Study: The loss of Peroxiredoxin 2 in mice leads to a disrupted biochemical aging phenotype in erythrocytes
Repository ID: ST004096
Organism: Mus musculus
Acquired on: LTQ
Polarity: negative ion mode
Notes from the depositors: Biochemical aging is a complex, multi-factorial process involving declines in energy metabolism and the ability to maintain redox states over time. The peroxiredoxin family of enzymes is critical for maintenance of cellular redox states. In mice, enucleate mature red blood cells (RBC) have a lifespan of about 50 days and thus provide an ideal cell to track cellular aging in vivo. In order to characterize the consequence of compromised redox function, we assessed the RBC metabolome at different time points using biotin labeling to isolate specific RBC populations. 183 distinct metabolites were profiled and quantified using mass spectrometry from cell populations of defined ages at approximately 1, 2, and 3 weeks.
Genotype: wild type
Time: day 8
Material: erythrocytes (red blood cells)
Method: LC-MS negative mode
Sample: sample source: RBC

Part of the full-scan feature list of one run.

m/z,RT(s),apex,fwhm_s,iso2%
430.7,380,2.0e3,6,-
509.6,380,1.8e3,3,-
502.8,380,1.7e3,2,-
628.7,380,1.7e3,7,-
470.5,380,1.5e3,3,-
891.4,380,1.4e3,4,-
543.2,380,1.4e3,4,-
272.3,381,4.2e3,4,-
379.2,381,3.8e3,7,-
484.4,381,3.2e3,5,-
390.5,381,3.1e3,1,-
387.8,381,3.1e3,4,-
427.4,381,2.2e3,5,-
346.7,381,1.8e3,4,-
446.8,381,1.6e3,4,-
575.5,381,1.5e3,1,-
251.0,381,8.4e3,5,-
130.1,381,5.6e3,12,-
399.8,381,4.9e3,7,-
314.4,381,4.5e3,5,-
249.3,381,4.2e3,3,-
343.3,381,3.9e3,2,-
382.6,381,3.4e3,1,-
443.1,381,3.2e3,2,-
350.4,381,3.1e3,5,-
370.1,381,2.8e3,5,-
670.1,381,2.6e3,3,-
590.8,381,2.3e3,4,-
368.4,381,2.3e3,5,-
321.6,381,1.9e3,2,-
492.4,381,1.8e3,3,-
467.9,381,1.6e3,7,-
602.2,381,1.6e3,3,-
622.4,381,1.6e3,4,-
544.3,381,1.5e3,6,-
775.1,381,1.4e3,3,-
529.8,381,1.3e3,3,-
327.0,382,6.8e3,2,-
328.5,382,6.6e3,12,-
353.3,382,5.2e3,3,-
156.2,382,4.4e3,13,-
468.7,382,3.0e3,4,-
461.7,382,3.0e3,5,-
275.5,382,2.9e3,4,-
374.8,382,2.4e3,4,-
684.0,382,2.4e3,4,-
357.9,382,2.3e3,6,-
429.6,382,2.2e3,5,-
464.8,382,2.0e3,4,-
520.3,382,2.0e3,3,-
632.6,382,1.7e3,5,-
258.9,382,1.3e4,10,-
202.2,382,5.1e3,6,-
294.1,382,2.9e3,3,-
484.7,382,2.8e3,3,-
391.3,382,2.6e3,2,-
501.4,382,2.4e3,6,-
422.3,382,2.4e3,4,-
426.6,382,2.2e3,3,-
345.7,382,2.2e3,6,-
381.5,382,2.2e3,3,-
475.9,382,2.0e3,2,-
545.4,382,1.9e3,2,-
388.8,382,1.8e3,3,-
625.6,382,1.5e3,3,-
573.6,382,1.4e3,3,-
251.5,382,4.3e3,8,-
274.6,382,4.2e3,2,-
420.7,382,2.8e3,2,-
324.3,382,2.7e3,4,-
348.8,382,2.6e3,2,-
423.5,382,2.4e3,5,-
475.0,382,2.4e3,4,-
498.0,382,1.7e3,3,-
355.9,383,3.3e3,5,-
402.0,383,2.9e3,2,-
459.3,383,2.6e3,2,-
394.9,383,2.4e3,1,-
415.4,383,2.0e3,4,-
261.9,383,1.9e3,3,-
532.6,383,1.9e3,3,-
288.3,383,1.6e3,9,-
606.4,383,1.4e3,3,-
330.0,383,6.0e3,3,-
258.3,383,3.1e3,4,-
462.0,383,2.8e3,3,-
515.7,383,2.4e3,3,-
450.7,383,2.4e3,5,-
273.9,383,2.4e3,4,-
446.4,383,1.9e3,6,-
453.7,383,1.9e3,3,-
443.7,383,1.7e3,6,-
577.8,383,1.5e3,4,-
432.5,383,1.4e3,2,-
586.7,383,1.4e3,6,-
612.7,383,1.3e3,4,-
491.5,383,1.3e3,4,-
413.6,384,4.9e3,5,-
419.3,384,3.7e3,3,-
218.1,384,3.6e3,2,-
